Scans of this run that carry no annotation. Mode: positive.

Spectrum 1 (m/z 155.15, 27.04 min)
72.875,100
97.068,4
108.944,5
111.942,5
112.936,12
113.905,72
127.105,8
137.037,29
137.904,14

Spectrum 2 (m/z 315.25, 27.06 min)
184.982,19
241.064,100
259.064,12
297.065,5

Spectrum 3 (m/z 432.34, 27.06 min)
330.166,7
370.173,7
372.254,5
373.255,10
374.200,6
386.337,8
388.221,23
389.304,8
391.134,48
396.219,10
400.313,5
402.193,7
404.222,8
405.043,6
408.927,41
414.136,100
415.080,37
417.197,5

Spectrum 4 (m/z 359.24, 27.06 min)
271.164,10
285.141,10
297.230,8
298.228,8
300.239,14
302.173,12
313.140,13
314.287,21
315.164,17
316.130,9
317.160,8
323.038,12
328.172,8
331.147,20
332.206,8
340.305,16
341.114,100
342.228,64

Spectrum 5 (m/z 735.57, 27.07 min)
332.060,31
362.971,31
479.133,33
556.317,34
607.405,32
637.651,30
641.387,34
677.105,72
688.893,55
691.494,80
692.515,33
698.731,47
703.148,31
705.447,79
707.589,83
716.940,68
717.564,100
733.474,34

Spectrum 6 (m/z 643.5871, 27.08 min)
349.269,25
350.159,19
387.127,24
388.752,19
405.279,17
440.158,17
463.455,18
475.127,16
514.920,16
572.124,18
573.123,18
575.218,31
580.988,19
607.416,21
613.238,36
624.685,27
625.264,100
626.155,65

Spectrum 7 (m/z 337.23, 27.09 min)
275.073,9
277.208,21
278.068,20
278.996,11
281.069,10
291.138,23
291.992,11
293.127,19
294.225,13
295.140,12
301.222,14
302.136,9
309.115,10
310.121,11
319.091,100
320.088,52
322.203,9
323.317,9

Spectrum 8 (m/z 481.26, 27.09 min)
297.207,8
334.212,9
401.378,7
407.303,11
419.152,9
421.187,8
422.094,14
434.235,7
435.116,12
436.409,16
437.342,18
438.350,8
445.208,17
452.302,11
453.062,7
462.181,21
463.067,100
464.347,32

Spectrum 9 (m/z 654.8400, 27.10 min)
407.060,12
417.009,13
517.276,11
543.553,10
573.237,10
587.077,14
593.215,13
595.286,21
597.319,15
608.357,15
609.332,18
610.405,24
611.291,20
613.146,13
619.106,21
635.688,14
636.362,75
637.319,100

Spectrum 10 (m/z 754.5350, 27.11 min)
433.980,4
571.394,15
695.350,100
736.434,8

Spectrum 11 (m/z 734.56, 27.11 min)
226.091,14
325.168,19
380.135,14
400.188,12
462.831,13
470.115,13
477.269,16
504.368,14
547.297,12
565.219,15
616.163,17
618.239,14
653.242,26
676.308,20
690.224,23
698.192,31
716.311,100
716.979,46

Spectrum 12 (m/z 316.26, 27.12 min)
185.091,9
186.015,11
241.127,34
242.047,100
245.991,5
256.112,8
257.027,11
258.175,6
259.097,6
260.069,15
270.071,11
271.106,7
272.108,11
274.157,6
284.042,7
288.172,12
298.136,42
299.166,15

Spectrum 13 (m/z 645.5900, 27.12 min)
308.039,12
337.389,17
499.078,12
546.403,13
565.231,13
566.306,16
569.383,9
571.286,15
583.191,17
585.367,24
599.222,11
601.459,31
602.406,13
604.142,14
609.318,24
617.365,17
627.190,100
628.112,56

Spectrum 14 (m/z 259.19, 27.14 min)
200.123,9
202.220,6
214.111,7
215.029,6
215.999,8
217.052,10
218.013,7
229.071,9
230.113,6
231.063,12
240.114,4
241.014,100
242.155,13
244.100,5

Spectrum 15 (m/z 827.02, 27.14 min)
297.237,33
477.244,22
478.259,20
483.293,48
493.397,39
506.232,27
521.159,20
623.281,53
669.107,29
681.160,37
699.406,30
706.665,20
747.078,23
783.553,42
789.091,43
790.479,66
809.003,100
809.700,49

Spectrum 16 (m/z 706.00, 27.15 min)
250.269,12
367.227,29
392.207,11
417.218,16
437.153,19
468.248,12
517.236,11
596.001,11
645.337,10
650.255,11
660.200,19
661.362,14
669.375,17
676.313,19
677.539,18
678.521,19
687.297,73
688.315,100

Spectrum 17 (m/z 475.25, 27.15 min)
329.039,12
347.107,11
389.238,10
413.221,26
414.257,100
415.411,44
417.335,9
427.405,10
429.229,19
430.304,21
431.246,49
432.301,97
433.308,36
439.212,26
447.189,24
456.185,54
457.208,97
458.165,47

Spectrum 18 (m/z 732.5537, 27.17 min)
290.983,17
355.248,23
401.680,26
439.126,36
445.011,20
446.086,21
478.221,23
497.478,25
507.162,20
511.284,32
544.487,27
557.304,17
593.881,30
626.393,21
674.100,18
698.319,27
704.333,28
714.353,100

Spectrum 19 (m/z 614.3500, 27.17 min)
180.016,31
255.306,24
455.181,27
475.445,21
477.066,30
515.382,25
533.016,21
534.164,31
556.466,23
570.194,71
571.235,53
572.395,25
585.149,46
586.309,32
586.937,39
595.547,43
596.294,100
597.052,41

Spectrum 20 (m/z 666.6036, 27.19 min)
423.166,24
433.077,21
568.955,20
584.455,25
599.314,20
602.158,31
605.233,23
606.197,25
607.930,22
608.900,39
621.207,23
622.166,48
623.276,45
630.114,22
636.935,21
638.248,18
648.103,79
649.200,100

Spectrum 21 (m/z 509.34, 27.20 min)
197.057,24
253.120,16
349.153,14
363.146,12
431.203,11
435.202,11
437.360,13
447.398,15
449.324,13
451.439,13
463.205,36
464.129,14
465.397,29
466.169,22
481.363,17
482.200,18
491.312,100
492.208,32

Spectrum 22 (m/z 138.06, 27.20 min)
56.002,19
68.918,10
95.038,9
95.937,36
96.938,100
110.048,29
119.890,28
120.963,17

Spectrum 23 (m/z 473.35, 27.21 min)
299.090,6
387.293,4
399.262,5
413.239,98
427.170,7
428.092,8
429.169,9
430.233,7
431.259,100
441.115,7
445.055,5
454.307,10
455.204,47
456.167,23

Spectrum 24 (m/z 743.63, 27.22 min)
337.128,11
379.261,11
398.111,18
404.207,12
409.262,11
451.496,13
567.351,18
569.382,14
580.993,13
682.533,25
683.246,21
685.552,12
699.153,21
701.094,12
706.964,11
713.122,14
725.077,100
726.458,45

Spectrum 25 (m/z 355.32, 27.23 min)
295.154,7
296.169,5
313.211,100
314.169,58
331.052,24
332.013,21
337.142,12
338.138,7

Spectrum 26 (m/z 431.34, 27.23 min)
343.172,6
360.241,6
362.868,4
369.082,5
370.198,4
371.223,6
372.149,7
373.190,5
385.087,8
386.234,8
387.217,16
388.304,7
389.269,7
390.289,5
402.295,6
403.136,7
413.210,100
414.178,22

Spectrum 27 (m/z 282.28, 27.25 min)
95.017,5
125.002,5
135.034,6
149.040,6
163.042,9
177.085,8
191.050,6
195.060,5
198.104,4
212.122,5
223.053,6
236.165,8
238.087,7
240.131,4
247.233,90
254.120,5
264.166,27
265.165,100

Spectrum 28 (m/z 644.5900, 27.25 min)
293.075,12
314.275,19
460.002,12
496.130,18
517.414,14
542.623,12
558.805,13
562.411,12
572.124,15
576.249,14
582.759,20
585.409,19
600.193,30
601.374,36
603.516,19
608.465,20
626.203,100
627.094,96

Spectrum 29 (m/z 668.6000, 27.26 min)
347.227,24
478.155,18
498.520,18
502.982,16
542.179,17
580.019,19
589.203,16
598.365,15
599.029,21
608.301,20
609.324,20
622.252,15
624.384,15
625.265,26
638.375,25
641.423,20
650.336,100
651.256,71

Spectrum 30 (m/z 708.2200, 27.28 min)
365.308,18
416.414,22
444.082,19
451.305,21
501.448,24
517.524,27
519.433,61
522.272,22
574.077,19
576.471,30
649.427,28
661.576,23
663.192,24
663.709,23
678.419,21
680.138,19
689.468,22
690.302,100

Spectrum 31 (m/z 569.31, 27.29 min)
438.040,15
466.858,13
469.197,9
481.169,10
510.131,12
511.179,11
523.259,20
524.419,15
525.229,30
526.016,13
532.294,10
533.147,24
536.478,10
541.401,13
550.491,25
551.192,100
552.208,22
553.384,11

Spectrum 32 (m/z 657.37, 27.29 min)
333.138,14
421.272,10
511.425,13
512.346,16
529.279,19
530.375,10
534.317,14
555.257,9
586.311,17
601.106,23
611.170,14
612.476,15
613.205,32
626.984,16
629.309,17
638.556,22
639.246,100
640.221,25

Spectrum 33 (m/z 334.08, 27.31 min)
230.137,8
271.035,13
272.117,15
273.189,10
274.070,19
275.123,14
287.094,16
288.161,34
289.147,23
290.128,16
291.140,15
298.290,16
302.168,13
305.209,19
306.215,27
315.252,42
316.197,100
317.168,20

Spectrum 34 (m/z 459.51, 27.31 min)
331.090,14
343.201,11
371.107,10
386.218,10
387.281,11
401.270,14
413.135,14
413.883,16
415.284,39
416.110,16
417.289,10
418.152,11
422.806,17
429.086,12
431.230,18
432.214,18
441.148,100
442.219,93

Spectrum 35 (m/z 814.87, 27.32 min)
358.181,11
403.130,22
405.011,15
469.190,19
489.259,20
494.082,14
597.818,11
635.108,17
682.150,12
717.826,16
733.894,12
754.507,64
756.262,36
757.303,11
770.023,31
782.560,12
796.288,100
797.272,14

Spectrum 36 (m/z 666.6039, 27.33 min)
309.205,13
359.240,12
415.960,13
468.235,14
481.111,15
567.260,14
580.368,16
596.142,18
598.437,16
603.344,18
606.420,20
607.345,16
621.300,17
623.293,13
624.387,14
625.708,14
649.282,100
650.401,44

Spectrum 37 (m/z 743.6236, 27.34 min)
370.342,8
419.388,7
491.548,7
550.434,10
568.825,7
584.204,9
603.311,9
630.572,8
661.972,8
681.020,10
686.278,11
698.495,9
700.277,17
701.480,18
708.409,23
726.267,100
727.211,25
739.310,10

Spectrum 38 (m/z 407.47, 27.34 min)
263.098,7
290.214,7
345.196,9
348.059,7
349.241,13
350.321,6
361.232,19
362.155,15
363.186,25
364.223,18
365.381,10
371.168,9
378.307,8
379.076,15
380.260,14
389.135,100
390.166,63
391.160,6

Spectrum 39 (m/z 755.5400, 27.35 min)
348.934,5
382.002,4
433.397,5
465.331,6
483.391,7
496.275,5
511.357,7
550.643,6
551.211,4
570.939,6
571.455,6
591.506,4
655.435,8
695.381,30
696.310,100
709.081,11
725.277,5
737.271,14

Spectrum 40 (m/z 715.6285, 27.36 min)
245.087,15
306.272,20
339.247,19
413.510,16
417.352,17
509.756,15
569.322,20
589.291,30
595.577,100
631.365,16
657.513,23
658.269,21
671.357,24
672.333,23
679.056,27
680.449,18
697.463,100
698.171,52

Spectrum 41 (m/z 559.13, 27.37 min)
261.129,11
457.136,15
463.377,14
472.154,11
485.189,14
498.450,14
512.306,10
513.096,14
514.205,27
515.218,25
516.299,14
522.302,15
526.086,11
528.486,11
530.328,20
540.190,58
541.161,100
542.080,27

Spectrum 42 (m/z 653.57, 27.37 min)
325.010,20
355.311,28
383.286,32
401.146,16
464.930,14
514.938,15
521.097,16
553.612,23
565.361,14
595.463,23
603.043,21
607.189,16
609.302,38
617.282,18
625.166,17
634.752,14
635.292,100
636.412,30

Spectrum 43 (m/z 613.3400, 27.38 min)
233.140,9
374.176,10
418.472,10
429.254,12
430.221,11
437.324,9
452.960,9
502.025,14
539.449,14
568.788,10
569.399,35
570.279,21
577.289,38
583.230,22
585.322,27
594.418,41
595.252,100
596.199,45

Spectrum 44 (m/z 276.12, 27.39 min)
176.196,11
188.177,12
190.095,13
204.133,12
216.218,16
217.159,15
218.113,14
230.179,24
231.067,19
232.234,24
233.070,13
234.073,20
244.148,11
246.162,12
248.076,28
257.117,28
258.117,100
259.135,24

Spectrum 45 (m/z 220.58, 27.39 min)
150.022,10
160.044,11
161.062,15
162.147,10
163.058,14
164.054,16
174.972,12
176.110,18
177.021,24
178.026,29
179.042,22
191.004,9
192.090,20
193.122,13
202.089,100
203.034,98
204.071,29
205.085,14

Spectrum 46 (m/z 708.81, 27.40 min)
321.212,18
391.305,21
403.102,24
432.271,22
445.382,19
506.109,36
636.467,36
648.333,20
649.112,19
651.199,28
663.403,50
664.444,23
665.406,69
679.160,42
680.417,25
690.198,100
691.232,58
692.401,24

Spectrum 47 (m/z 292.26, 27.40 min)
178.145,7
219.160,100
220.134,6
232.101,10
233.132,7
234.134,9
236.177,9
246.120,19
247.124,12
248.136,18
249.019,9
250.208,8
256.174,7
262.156,7
264.119,19
265.099,9
274.145,88
275.168,37

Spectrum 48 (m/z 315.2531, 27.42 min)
185.094,20
241.064,100
258.967,16
271.147,4
287.155,7
297.150,24
298.133,6

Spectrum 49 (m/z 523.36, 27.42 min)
211.082,92
267.107,27
347.272,17
451.266,13
459.077,11
461.183,18
463.236,27
464.242,13
465.232,15
477.117,12
479.175,45
487.171,26
491.351,11
495.206,19
496.114,20
505.170,100
506.283,43
514.698,11

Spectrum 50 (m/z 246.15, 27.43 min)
162.085,10
174.030,11
186.059,12
187.054,16
188.083,11
190.030,21
200.017,17
201.058,17
202.083,20
203.150,25
204.021,30
215.076,26
216.128,16
218.095,37
228.131,100
229.178,24
230.135,9
231.076,33

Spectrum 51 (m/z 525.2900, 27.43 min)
211.130,14
369.256,8
463.173,12
465.073,9
466.791,15
479.165,21
480.146,14
481.089,27
482.426,15
483.390,10
489.142,9
490.097,12
496.307,14
498.159,9
506.211,28
507.194,100
508.172,36
516.247,13

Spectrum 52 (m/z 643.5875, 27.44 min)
308.356,18
392.180,13
456.163,13
480.781,13
549.104,15
555.293,13
575.075,21
580.602,14
583.046,15
584.429,14
597.043,15
598.236,31
599.276,43
600.215,37
607.420,24
614.421,12
625.328,100
626.199,59

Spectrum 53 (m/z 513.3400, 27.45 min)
347.201,8
407.170,12
414.258,7
431.119,9
441.369,7
451.262,11
453.110,19
455.068,9
467.281,29
468.066,7
469.227,27
470.226,11
471.324,12
478.276,7
485.132,17
486.303,17
495.068,100
496.101,59

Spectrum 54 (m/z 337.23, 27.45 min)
277.123,7
278.056,15
279.048,10
281.062,6
291.156,18
292.036,10
293.095,17
294.164,11
295.203,11
296.162,9
301.098,13
308.191,6
309.251,20
310.142,16
318.299,8
319.157,100
320.076,35
322.113,6

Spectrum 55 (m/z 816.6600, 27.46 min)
372.318,17
468.395,21
520.072,25
535.085,25
568.078,18
640.149,34
681.165,16
724.230,26
726.431,34
740.267,17
742.034,15
756.096,19
758.558,40
761.528,22
774.262,51
776.394,27
798.247,100
798.980,24

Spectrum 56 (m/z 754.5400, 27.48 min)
571.493,29
695.362,100
710.238,5
736.364,7
737.011,4

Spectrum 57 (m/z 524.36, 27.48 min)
211.070,100
212.108,14
267.123,46
314.365,14
463.289,14
464.354,27
480.316,42
481.203,32
482.422,14
488.175,12
489.169,20
495.164,13
496.330,26
497.088,21
505.363,17
506.103,68
507.243,62
514.804,17

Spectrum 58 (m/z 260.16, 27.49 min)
200.041,15
200.930,22
202.014,17
204.067,11
214.111,20
215.105,25
216.076,24
217.077,17
218.071,17
218.995,11
229.054,12
230.067,10
231.126,20
232.082,31
241.075,14
242.114,100
243.104,28
245.126,17

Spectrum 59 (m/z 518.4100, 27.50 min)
245.253,15
326.299,10
372.288,17
422.248,11
459.270,17
473.228,18
474.316,17
475.228,37
481.835,10
482.384,23
483.305,93
488.435,12
489.227,14
490.074,25
491.018,22
500.194,100
501.246,74
503.433,10

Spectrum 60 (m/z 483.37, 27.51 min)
171.002,30
227.071,100
396.250,10
415.234,14
420.369,9
421.247,11
423.166,12
424.161,8
425.239,14
437.264,17
438.231,11
439.212,31
440.229,22
441.341,10
455.348,12
464.303,20
465.125,89
466.155,57

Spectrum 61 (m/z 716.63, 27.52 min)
243.184,20
348.799,26
480.345,24
481.488,24
518.055,19
524.150,21
575.417,20
585.264,21
644.155,19
659.338,24
660.350,20
670.171,23
671.017,32
672.253,27
680.559,26
697.803,33
698.385,60
699.173,100

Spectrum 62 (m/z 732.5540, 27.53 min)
358.227,19
385.339,16
400.876,16
416.267,15
441.098,18
454.365,18
476.304,21
484.682,15
496.232,29
600.451,24
670.621,18
672.495,27
688.867,15
696.223,26
697.430,33
714.363,100
714.963,15
722.799,16

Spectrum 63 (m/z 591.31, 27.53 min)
415.190,14
422.400,11
439.055,11
463.362,12
492.418,14
517.145,11
529.340,16
544.995,17
547.295,40
548.323,16
555.227,22
560.864,11
562.275,16
563.198,14
572.320,26
573.354,100
574.289,55
583.107,13

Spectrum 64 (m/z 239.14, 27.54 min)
162.069,5
167.899,5
179.007,18
180.008,22
180.925,8
193.105,18
194.156,5
195.046,14
197.003,19
203.218,5
207.022,12
210.044,5
211.074,27
216.202,6
220.205,6
221.081,100
222.085,29
223.995,5

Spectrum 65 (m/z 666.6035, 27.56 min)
425.417,18
506.393,17
560.933,20
564.089,18
578.224,23
595.457,29
608.329,19
621.427,31
622.292,32
623.323,37
624.185,21
625.235,47
630.248,20
631.076,35
636.541,17
639.324,17
648.208,100
649.113,65

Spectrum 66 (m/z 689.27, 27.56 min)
337.174,24
382.188,17
421.101,15
443.301,15
453.489,13
481.287,14
484.360,13
521.144,15
563.108,16
600.271,11
626.841,12
627.419,16
644.182,14
645.006,16
646.168,22
670.260,48
671.315,100
672.188,13

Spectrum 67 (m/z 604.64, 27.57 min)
322.171,14
375.230,16
470.258,19
473.134,22
544.321,33
545.437,22
546.361,16
559.109,25
559.910,25
561.418,46
567.436,14
569.137,13
574.409,16
575.236,17
577.465,22
585.682,19
586.325,100
587.226,94

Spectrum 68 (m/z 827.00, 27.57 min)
431.178,34
489.318,41
494.103,68
569.477,57
631.908,85
683.563,37
728.170,56
739.262,44
754.319,38
759.204,36
764.152,56
780.629,45
783.237,40
785.441,44
799.500,33
808.033,85
808.761,100
809.488,57

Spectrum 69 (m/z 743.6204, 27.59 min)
363.097,10
374.881,9
385.267,6
413.215,7
424.338,6
489.455,8
494.937,6
518.276,11
527.665,7
569.288,18
597.669,7
613.378,7
664.231,8
682.049,10
685.390,10
696.286,9
698.406,7
725.234,100

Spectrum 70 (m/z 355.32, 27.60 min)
295.190,7
296.254,5
313.224,100
314.229,59
331.114,26
332.062,15
337.149,7
338.244,4

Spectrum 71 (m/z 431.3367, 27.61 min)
343.144,4
357.166,5
371.281,8
372.167,9
385.203,6
386.271,11
387.200,15
388.138,9
389.305,5
395.174,5
399.247,4
403.127,8
404.173,8
413.188,100
414.066,23

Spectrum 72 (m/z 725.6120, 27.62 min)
309.126,21
376.141,13
379.094,9
388.203,10
396.144,12
412.317,11
415.211,11
431.154,100
449.243,21
473.310,18
503.144,9
619.309,11
663.299,11
679.358,23
681.329,26
690.190,9
701.099,10
707.258,56

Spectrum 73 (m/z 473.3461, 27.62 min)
357.225,4
371.254,5
411.245,4
412.184,7
413.293,100
415.203,7
427.240,11
428.202,6
429.109,22
430.330,11
431.279,93
437.112,7
441.186,5
445.126,9
446.215,6
454.200,8
455.224,54
456.252,20

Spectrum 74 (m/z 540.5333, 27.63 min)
256.219,62
284.320,8
311.350,100
349.284,5
436.394,6
482.293,13
494.188,6
495.162,9
496.328,9
497.250,20
499.274,13
504.257,11
505.197,9
511.165,8
511.998,8
522.189,37
523.155,40
524.383,9

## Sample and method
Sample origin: Ircinia campana
Acquired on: 7T LTQ FT Ultra, Thermo Fisher Scientific
Sample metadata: material: seawater dissolved organic matter extract; treatment: inhalant reef water; method: reverse phase LC, positive ESI, FT-ICR; setting: near-shore hard bottom reef
Dataset: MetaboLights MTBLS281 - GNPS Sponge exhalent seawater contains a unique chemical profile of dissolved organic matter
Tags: Coral reef sea water
